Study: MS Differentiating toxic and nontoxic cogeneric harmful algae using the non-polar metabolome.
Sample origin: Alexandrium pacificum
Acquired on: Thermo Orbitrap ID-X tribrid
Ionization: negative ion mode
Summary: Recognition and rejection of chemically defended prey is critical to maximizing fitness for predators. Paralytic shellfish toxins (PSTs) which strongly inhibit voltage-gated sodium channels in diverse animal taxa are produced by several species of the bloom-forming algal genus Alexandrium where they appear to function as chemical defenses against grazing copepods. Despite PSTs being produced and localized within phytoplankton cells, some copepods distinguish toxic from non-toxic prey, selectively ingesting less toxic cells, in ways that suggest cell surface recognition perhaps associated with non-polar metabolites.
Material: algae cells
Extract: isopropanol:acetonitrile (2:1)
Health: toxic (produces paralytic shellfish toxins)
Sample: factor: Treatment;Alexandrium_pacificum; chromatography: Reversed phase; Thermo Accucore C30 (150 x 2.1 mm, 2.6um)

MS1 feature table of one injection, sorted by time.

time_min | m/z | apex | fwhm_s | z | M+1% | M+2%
3.71 | 958.611 | 8.2e5 | 6 | 1 | 62 | 15
3.71 | 679.588 | 5.4e5 | 10 | 1 | 51 | -
3.71 | 651.557 | 4.6e5 | 10 | 1 | 48 | -
3.71 | 411.221 | 4.1e5 | 3 | - | - | -
3.71 | 605.551 | 3.5e5 | 9 | 1 | 38 | -
3.71 | 649.614 | 3.4e5 | 9 | 1 | 52 | -
3.71 | 751.646 | 2.2e5 | 10 | - | - | -
3.71 | 735.651 | 2.0e5 | 9 | 1 | 70 | -
3.71 | 720.623 | 1.6e5 | 7 | - | - | -
3.71 | 795.522 | 1.5e5 | 8 | - | - | -
3.72 | 621.546 | 7.7e5 | 10 | 1 | 48 | -
3.72 | 842.579 | 5.5e5 | 8 | 1 | 66 | -
3.72 | 451.416 | 5.4e5 | 8 | 1 | 36 | -
3.72 | 746.506 | 4.7e5 | 4 | 1 | 58 | -
3.72 | 509.459 | 4.0e5 | 8 | 1 | 47 | -
3.72 | 293.176 | 3.1e5 | 10 | - | - | -
3.72 | 695.526 | 3.1e5 | 4 | 1 | 50 | -
3.72 | 791.641 | 2.4e5 | 9 | 1 | 41 | -
3.72 | 593.551 | 2.4e5 | 9 | - | - | -
3.72 | 539.469 | 2.3e5 | 8 | - | - | -
3.72 | 616.461 | 2.1e5 | 4 | - | - | -
3.72 | 765.625 | 2.1e5 | 13 | 1 | 67 | -
3.72 | 968.684 | 1.9e5 | 7 | 1 | 83 | -
3.72 | 608.246 | 1.8e5 | 3 | - | - | -
3.72 | 678.576 | 1.7e5 | 10 | - | - | -
3.72 | 749.515 | 1.7e5 | 6 | 1 | 62 | -
3.72 | 790.503 | 1.6e5 | 4 | - | - | -
3.72 | 849.719 | 1.5e5 | 9 | - | - | -
3.72 | 717.604 | 1.5e5 | 10 | - | - | -
3.72 | 757.503 | 1.4e5 | 3 | - | - | -
3.72 | 479.375 | 1.4e5 | 4 | - | - | -
3.73 | 695.631 | 2.9e5 | 4 | - | - | -
3.73 | 647.562 | 2.1e5 | 9 | 1 | 49 | -
3.73 | 345.104 | 2.0e5 | 9 | - | - | -
3.73 | 816.519 | 1.9e5 | 4 | - | - | -
3.73 | 761.630 | 1.9e5 | 8 | - | - | -
3.73 | 902.637 | 1.6e5 | 9 | - | - | -
3.73 | 779.677 | 1.6e5 | 10 | - | - | -
3.73 | 792.681 | 1.4e5 | 6 | 1 | 78 | -
3.74 | 819.574 | 6.2e5 | 4 | 1 | 54 | -
3.74 | 715.500 | 4.5e5 | 5 | 1 | 48 | -
3.74 | 299.099 | 3.3e5 | 11 | - | - | -
3.74 | 833.554 | 3.0e5 | 5 | - | - | -
3.74 | 1239.652 | 2.6e5 | 4 | 1 | 78 | -
3.74 | 968.511 | 2.2e5 | 4 | - | - | -
3.74 | 723.614 | 1.9e5 | 10 | 1 | 51 | -
3.74 | 791.677 | 1.5e5 | 11 | - | - | -
3.74 | 835.703 | 1.4e5 | 10 | - | - | -
3.75 | 507.443 | 9.4e5 | 4 | 1 | 35 | -
3.75 | 481.427 | 6.0e5 | 10 | - | - | -
3.75 | 693.471 | 3.8e5 | 4 | 1 | 49 | -
3.75 | 761.666 | 1.5e5 | 12 | - | - | -
3.76 | 688.516 | 7.0e5 | 4 | 1 | 42 | -
3.76 | 789.516 | 6.1e5 | 5 | 1 | 56 | 17
3.76 | 647.537 | 3.1e5 | 4 | 1 | 50 | -
3.76 | 815.532 | 2.0e5 | 4 | - | - | -
3.77 | 439.416 | 6.7e5 | 11 | 1 | 32 | -
3.77 | 635.453 | 6.0e5 | 4 | 1 | 45 | -
3.77 | 623.562 | 3.5e5 | 10 | - | - | -
3.77 | 748.498 | 2.8e5 | 3 | 1 | 51 | -
3.77 | 637.577 | 2.8e5 | 9 | 1 | 48 | -
3.77 | 705.604 | 2.7e5 | 10 | - | - | -
3.77 | 967.508 | 2.6e5 | 5 | - | - | -
3.77 | 634.505 | 2.4e5 | 3 | 1 | 58 | -
3.77 | 859.667 | 2.3e5 | 5 | 1 | 61 | -
3.77 | 906.632 | 2.1e5 | 3 | 1 | 65 | -
3.77 | 670.482 | 2.1e5 | 3 | - | - | -
3.77 | 763.646 | 2.0e5 | 9 | 1 | 48 | -
3.77 | 1139.620 | 1.9e5 | 3 | - | - | -
3.77 | 747.651 | 1.6e5 | 12 | - | - | -
3.77 | 665.609 | 1.5e5 | 8 | - | - | -
3.77 | 789.662 | 1.5e5 | 12 | - | - | -
3.78 | 607.567 | 7.7e5 | 3 | 1 | 38 | -
3.78 | 655.458 | 6.6e5 | 2 | 1 | 49 | -
3.78 | 649.577 | 6.3e5 | 10 | 1 | 49 | -
3.78 | 698.468 | 6.0e5 | 2 | - | - | -
3.78 | 453.432 | 5.4e5 | 3 | 1 | 35 | -
3.78 | 649.468 | 5.3e5 | 4 | 1 | 43 | -
3.78 | 709.526 | 5.1e5 | 6 | 1 | 49 | -
3.78 | 765.516 | 3.1e5 | 4 | 1 | 32 | -
3.78 | 707.510 | 2.8e5 | 3 | 1 | 35 | -
3.78 | 649.516 | 2.4e5 | 4 | - | - | -
3.78 | 707.487 | 2.1e5 | 6 | - | - | -
3.78 | 723.542 | 1.7e5 | 4 | - | - | -
3.78 | 776.545 | 1.7e5 | 5 | 1 | 62 | -
3.78 | 1665.958 | 1.7e5 | 47 | - | - | -
3.78 | 681.604 | 1.5e5 | 12 | - | - | -
3.78 | 705.640 | 1.4e5 | 11 | - | - | -
3.79 | 879.595 | 6.5e5 | 8 | 1 | 67 | -
3.79 | 647.434 | 2.5e5 | 2 | - | - | -
3.79 | 779.499 | 1.7e5 | 6 | 1 | 55 | 73
3.79 | 875.561 | 1.5e5 | 3 | - | - | -
3.80 | 1455.055 | 2.6e5 | 2 | 1 | 130 | 79
3.81 | 912.582 | 6.9e5 | 9 | 1 | 56 | 17
3.81 | 1897.247 | 1.6e5 | 4 | 1 | 111 | 93
3.83 | 1607.172 | 4.4e5 | 7 | 1 | 110 | 55
3.83 | 784.574 | 1.8e5 | 6 | 1 | 43 | -
3.83 | 802.561 | 1.8e5 | 10 | - | - | -
3.84 | 834.567 | 6.7e5 | 6 | - | - | -
3.85 | 716.487 | 3.4e5 | 5 | - | - | -
3.85 | 1519.090 | 3.4e5 | 4 | 1 | 84 | 52
3.85 | 784.561 | 2.6e5 | 3 | 1 | 44 | 26
3.85 | 1544.161 | 2.3e5 | 3 | 1 | 85 | 49
3.85 | 836.564 | 2.2e5 | 6 | 1 | 67 | -
3.86 | 746.506 | 5.1e5 | 2 | - | - | -
3.86 | 1712.181 | 1.4e5 | 4 | - | - | -
3.88 | 846.529 | 2.8e5 | 5 | 1 | 71 | -
3.88 | 730.503 | 2.0e5 | 4 | - | - | -
3.90 | 649.468 | 6.0e5 | 4 | 1 | 42 | -
3.90 | 727.516 | 4.0e5 | 4 | 1 | 50 | -
3.90 | 551.470 | 2.9e5 | 4 | 1 | 49 | -
3.90 | 717.474 | 2.3e5 | 3 | 1 | 47 | -
3.90 | 776.517 | 1.9e5 | 4 | - | - | -
3.90 | 675.532 | 1.8e5 | 4 | - | - | -
3.90 | 765.625 | 1.8e5 | 11 | - | - | -
3.90 | 899.605 | 1.7e5 | 3 | 1 | 59 | -
3.90 | 820.514 | 1.4e5 | 5 | - | - | -
3.91 | 521.459 | 8.3e5 | 4 | 1 | 33 | -
3.91 | 870.610 | 6.8e5 | 4 | 1 | 52 | 18
3.91 | 693.604 | 4.4e5 | 12 | 1 | 45 | -
3.91 | 972.627 | 4.0e5 | 4 | 1 | 51 | -
3.91 | 451.416 | 3.2e5 | 4 | 1 | 34 | -
3.91 | 521.495 | 3.0e5 | 5 | - | - | -
3.91 | 453.432 | 2.7e5 | 5 | 1 | 42 | -
3.91 | 523.474 | 2.7e5 | 6 | 1 | 42 | -
3.91 | 677.572 | 2.5e5 | 6 | - | - | -
3.91 | 738.532 | 2.4e5 | 3 | 1 | 76 | -
3.91 | 707.620 | 2.3e5 | 11 | 1 | 57 | -
3.91 | 857.651 | 2.0e5 | 5 | 1 | 59 | -
3.91 | 695.445 | 1.8e5 | 4 | 1 | 57 | -
3.91 | 633.546 | 1.6e5 | 8 | - | - | -
3.92 | 551.506 | 7.4e5 | 4 | 1 | 38 | -
3.92 | 649.577 | 6.0e5 | 19 | 1 | 53 | -
3.92 | 481.427 | 5.3e5 | 4 | 1 | 33 | -
3.92 | 439.416 | 4.1e5 | 5 | 1 | 23 | -
3.92 | 609.546 | 3.2e5 | 8 | 1 | 37 | -
3.92 | 700.477 | 3.0e5 | 3 | - | - | -
3.92 | 607.530 | 2.5e5 | 11 | 1 | 45 | 40
3.92 | 577.520 | 2.4e5 | 19 | 1 | 60 | -
3.92 | 585.328 | 2.3e5 | 4 | - | - | -
3.92 | 591.535 | 2.2e5 | 6 | 1 | 51 | -
3.92 | 665.572 | 2.2e5 | 13 | 1 | 33 | -
3.92 | 651.557 | 2.1e5 | 6 | 1 | 50 | -
3.92 | 681.604 | 2.0e5 | 6 | 1 | 46 | -
3.92 | 695.620 | 2.0e5 | 5 | - | - | -
3.92 | 721.599 | 1.8e5 | 11 | 1 | 40 | -
3.92 | 565.483 | 1.7e5 | 9 | - | - | -
3.92 | 649.614 | 1.6e5 | 6 | - | - | -
3.92 | 875.562 | 1.5e5 | 4 | - | - | -
3.92 | 779.641 | 1.5e5 | 13 | - | - | -
3.92 | 649.541 | 1.5e5 | 4 | - | - | -
3.92 | 764.649 | 1.4e5 | 9 | - | - | -
3.92 | 735.542 | 1.4e5 | 4 | - | - | -
3.92 | 586.484 | 7.5e5 | 3 | 1 | 36 | -
3.92 | 671.510 | 6.3e5 | 6 | 1 | 42 | -
3.92 | 621.546 | 4.6e5 | 11 | 1 | 45 | -
3.92 | 605.551 | 4.5e5 | 5 | 1 | 40 | -
3.92 | 721.635 | 3.1e5 | 5 | - | - | -
3.92 | 772.558 | 3.0e5 | 4 | 1 | 38 | -
3.92 | 825.532 | 2.6e5 | 3 | - | - | -
3.92 | 579.499 | 2.2e5 | 11 | 1 | 51 | -
3.92 | 819.451 | 2.1e5 | 4 | - | - | -
3.92 | 1276.938 | 2.0e5 | 2 | - | - | -
3.92 | 617.551 | 1.8e5 | 17 | - | - | -
3.92 | 707.583 | 1.6e5 | 5 | - | - | -
3.92 | 861.683 | 1.6e5 | 9 | - | - | -
3.92 | 1393.942 | 1.4e5 | 2 | 1 | 77 | -
3.93 | 565.520 | 4.8e5 | 11 | 1 | 36 | -
3.93 | 679.588 | 4.2e5 | 5 | 1 | 48 | -
3.93 | 691.588 | 2.6e5 | 11 | 1 | 43 | -
3.93 | 622.460 | 2.5e5 | 4 | - | - | -
3.93 | 807.519 | 2.3e5 | 4 | - | - | -
3.93 | 705.604 | 2.0e5 | 11 | - | - | -
3.93 | 709.599 | 2.0e5 | 6 | 1 | 64 | -
3.93 | 523.511 | 2.0e5 | 4 | 1 | 37 | -
3.94 | 1013.514 | 4.2e5 | 4 | 1 | 88 | -
3.94 | 638.500 | 3.9e5 | 4 | 1 | 53 | -
3.94 | 1203.954 | 3.2e5 | 3 | 1 | 86 | -
3.94 | 719.619 | 2.7e5 | 11 | 1 | 52 | -
3.94 | 674.476 | 2.0e5 | 6 | - | - | -
3.94 | 469.402 | 1.7e5 | 3 | - | - | -
3.94 | 679.624 | 1.4e5 | 9 | 1 | 66 | -
3.95 | 883.519 | 5.0e5 | 4 | 1 | 53 | 15
3.95 | 1433.000 | 2.6e5 | 3 | 1 | 86 | -
3.95 | 684.449 | 2.1e5 | 4 | 1 | 32 | -
3.96 | 996.657 | 5.3e5 | 4 | 1 | 70 | 24
3.96 | 862.626 | 3.1e5 | 5 | 1 | 51 | -
3.96 | 1632.071 | 2.3e5 | 3 | 1 | 101 | -
3.96 | 871.558 | 1.9e5 | 4 | 1 | 56 | -
3.97 | 231.932 | 1.6e5 | 12 | - | - | -
3.97 | 1567.093 | 1.4e5 | 2 | - | - | -
3.98 | 1040.902 | 6.9e5 | 3 | 1 | 60 | 26
3.98 | 1066.917 | 4.6e5 | 4 | 1 | 77 | 21
3.98 | 772.513 | 4.2e5 | 6 | 1 | 50 | -
3.98 | 745.541 | 3.1e5 | 5 | 1 | 59 | -
3.98 | 705.531 | 2.1e5 | 7 | 1 | 40 | -
3.98 | 1170.938 | 1.5e5 | 3 | - | - | -
3.99 | 771.518 | 4.7e5 | 4 | 1 | 29 | 44
3.99 | 651.484 | 3.2e5 | 6 | 1 | 38 | -
3.99 | 597.452 | 2.8e5 | 5 | 1 | 32 | -
